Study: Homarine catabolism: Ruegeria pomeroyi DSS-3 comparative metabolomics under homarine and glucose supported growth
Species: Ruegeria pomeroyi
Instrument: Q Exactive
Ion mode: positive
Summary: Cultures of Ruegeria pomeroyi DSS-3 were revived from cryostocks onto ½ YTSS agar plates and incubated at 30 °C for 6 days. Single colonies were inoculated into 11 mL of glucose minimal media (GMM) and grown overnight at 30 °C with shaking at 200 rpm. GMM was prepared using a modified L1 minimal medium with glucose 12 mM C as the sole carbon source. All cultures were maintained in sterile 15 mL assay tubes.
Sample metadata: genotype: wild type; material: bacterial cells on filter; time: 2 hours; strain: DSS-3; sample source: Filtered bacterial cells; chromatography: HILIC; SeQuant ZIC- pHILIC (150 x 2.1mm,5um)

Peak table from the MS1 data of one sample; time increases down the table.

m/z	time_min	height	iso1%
174.0549	2.24	3.3e4	-
142.0863	2.24	3.2e4	-
354.1756	2.24	3.0e4	-
141.0910	2.24	2.5e4	-
238.1284	2.24	2.5e4	-
139.0865	2.24	2.4e4	-
218.1023	2.24	2.3e4	-
95.0496	2.24	2.2e4	-
274.1286	2.24	2.1e4	-
245.1391	2.24	2.1e4	-
147.0552	2.24	2.0e4	-
198.1234	2.24	1.8e4	-
172.0967	2.25	1.4e5	-
192.0956	2.25	1.2e5	-
188.1280	2.25	8.3e4	-
223.1176	2.25	7.3e4	-
359.2425	2.25	7.1e4	-
450.2486	2.25	7.0e4	-
270.1546	2.25	6.8e4	-
205.1071	2.25	5.9e4	-
253.1282	2.25	5.1e4	-
313.1768	2.25	4.6e4	-
446.1906	2.25	4.4e4	-
290.1217	2.25	4.4e4	-
585.2861	2.25	4.2e4	-
381.1560	2.25	4.2e4	-
82.0657	2.25	4.0e4	-
318.1540	2.25	3.5e4	-
189.1233	2.25	3.4e4	-
890.3421	2.25	3.4e4	-
127.0503	2.25	3.2e4	-
144.1019	2.25	3.1e4	-
86.0970	2.25	3.1e4	-
131.1180	2.25	3.0e4	-
183.1130	2.25	2.5e4	-
160.0968	2.25	2.2e4	-
216.1229	2.25	2.1e4	-
113.0600	2.25	2.0e4	-
191.1106	2.27	6.7e4	-
154.0862	2.27	4.1e4	-
213.0936	2.27	1.9e4	-
624.2067	2.27	1.7e4	-
445.1832	2.28	7.8e4	48
139.0502	2.28	3.6e4	-
133.0633	2.28	1.9e4	-
139.0178	2.30	5.0e4	-
155.0338	2.30	2.4e4	-
330.2638	2.30	2.1e4	-
120.0558	2.30	1.7e4	-
128.9536	2.31	1.0e5	-
127.0728	2.31	7.9e4	-
123.0405	2.31	2.8e4	-
158.0812	2.31	2.7e4	-
148.0965	2.31	2.2e4	-
299.1003	2.31	2.2e4	-
423.1827	2.31	1.8e4	-
111.0807	2.31	1.7e4	-
315.3005	2.33	5.0e4	-
234.1335	2.33	1.7e4	-
62.0608	2.34	1.6e5	-
193.0947	2.34	3.9e4	-
258.2791	2.34	2.0e4	-
244.1179	2.34	1.6e4	-
445.1648	2.36	2.4e4	-
279.0451	2.36	1.7e4	-
225.2073	2.38	1.2e5	-
164.0668	2.38	3.8e4	-
69.0454	2.38	3.5e4	-
94.0456	2.38	1.9e4	-
257.0629	2.38	1.7e4	-
62.9825	2.39	5.0e4	-
215.1025	2.39	2.0e4	-
218.9364	2.39	1.8e4	-
141.1134	2.41	1.8e5	-
298.0968	2.41	1.6e5	-
226.1284	2.41	3.4e4	-
97.9918	2.41	1.8e4	-
278.9030	2.42	2.6e4	-
212.0327	2.42	2.1e4	-
87.0446	2.42	1.6e4	-
105.0743	2.44	1.2e5	-
209.1019	2.44	7.1e4	-
147.0805	2.44	2.5e4	-
78.9563	2.44	1.8e4	-
144.9274	2.45	3.5e4	-
166.0499	2.45	2.5e4	-
217.1182	2.49	2.3e4	-
186.0762	2.49	2.0e4	-
96.0448	2.50	1.2e5	-
334.1608	2.50	1.8e4	-
226.2105	2.50	1.7e4	-
179.1259	2.52	3.4e4	-
102.0554	2.52	1.8e4	-
201.2405	2.53	1.8e5	-
276.1077	2.53	1.8e5	16
321.1653	2.53	2.3e4	-
210.1337	2.53	1.8e4	-
365.3163	2.55	1.8e4	-
186.1124	2.55	1.7e4	-
170.9698	2.60	2.9e4	-
154.0443	2.60	1.9e4	-
139.0502	2.61	3.6e4	-
102.0666	2.64	1.6e5	-
117.0661	2.64	1.5e5	-
122.0715	2.64	1.4e5	-
103.0870	2.64	1.4e5	-
126.0663	2.64	1.4e5	-
84.0562	2.64	1.4e5	-
124.0870	2.64	1.4e5	-
85.0766	2.64	1.2e5	-
89.0715	2.64	1.2e5	-
128.0819	2.64	1.2e5	-
114.0664	2.64	1.1e5	-
113.0712	2.64	1.1e5	-
151.0973	2.64	1.0e5	-
145.0972	2.64	9.7e4	-
136.0870	2.64	8.3e4	-
156.0768	2.64	8.1e4	-
167.0928	2.64	7.7e4	-
115.0869	2.64	7.4e4	-
152.0818	2.64	7.2e4	-
144.0767	2.64	6.8e4	-
100.0510	2.64	6.7e4	-
87.0922	2.64	6.1e4	-
131.0816	2.64	6.0e4	-
153.0771	2.64	5.1e4	-
193.1079	2.64	5.1e4	-
126.1028	2.64	4.9e4	-
85.0402	2.64	4.8e4	-
169.1084	2.64	4.7e4	-
142.0611	2.64	4.6e4	-
108.0559	2.64	3.8e4	-
103.0507	2.64	3.8e4	-
139.0866	2.64	3.0e4	-
156.1132	2.64	2.3e4	-
141.0658	2.64	2.2e4	-
132.0769	2.64	2.2e4	-
154.0724	2.64	2.0e4	-
72.0451	2.64	1.7e4	-
161.0924	2.64	1.7e4	-
115.0694	2.69	2.4e4	-
88.0762	2.71	1.7e5	-
133.0634	2.74	2.5e4	-
391.9604	2.74	1.8e4	-
151.0974	2.75	1.7e5	-
136.0869	2.75	1.6e5	-
126.0663	2.75	1.5e5	-
125.0823	2.75	1.3e5	-
167.0927	2.75	1.1e5	-
154.0974	2.75	1.1e5	-
138.0662	2.75	1.0e5	-
152.0818	2.75	1.0e5	-
125.0710	2.75	1.0e5	-
128.0819	2.75	9.8e4	-
156.0767	2.75	8.5e4	-
164.0930	2.75	8.2e4	-
109.0763	2.75	7.0e4	-
153.0770	2.75	7.0e4	-
111.0920	2.75	6.7e4	-
195.0878	2.75	5.6e4	-
126.1027	2.75	5.5e4	-
166.0976	2.75	5.5e4	-
164.0819	2.75	5.5e4	-
142.0975	2.75	4.9e4	-
209.1028	2.75	4.8e4	-
139.0866	2.75	4.5e4	-
96.0561	2.75	4.5e4	-
175.0966	2.75	4.2e4	-
144.0767	2.75	3.9e4	-
137.0709	2.75	3.0e4	-
127.0503	2.75	2.9e4	-
233.1126	2.75	2.5e4	-
141.1021	2.75	2.5e4	-
154.0603	2.75	2.2e4	-
234.1339	2.75	2.2e4	-
153.0658	2.75	1.8e4	-
216.1236	2.75	1.8e4	-
60.0650	2.77	1.7e5	-
151.0914	2.80	1.8e4	-
133.0633	2.83	2.1e4	-
350.3262	2.83	1.7e4	-
259.1474	2.87	2.5e4	-
61.0404	2.88	1.7e5	-
332.1621	2.90	2.0e4	-
88.0762	2.91	1.6e5	-
97.0401	2.91	9.9e4	-
154.0975	2.91	2.1e4	-
137.0822	2.91	2.1e4	-
175.1481	2.93	1.7e4	-
133.0635	2.98	2.5e4	-
144.0655	3.01	5.0e4	-
273.2535	3.01	1.8e4	-
76.0763	3.03	2.6e4	-
306.1810	3.04	2.2e4	-
186.2216	3.04	2.1e4	-
252.0481	3.04	1.7e4	-
69.0454	3.06	6.6e4	-
168.0961	3.06	3.2e4	-
397.2694	3.06	2.7e4	-
175.0392	3.09	1.1e5	-
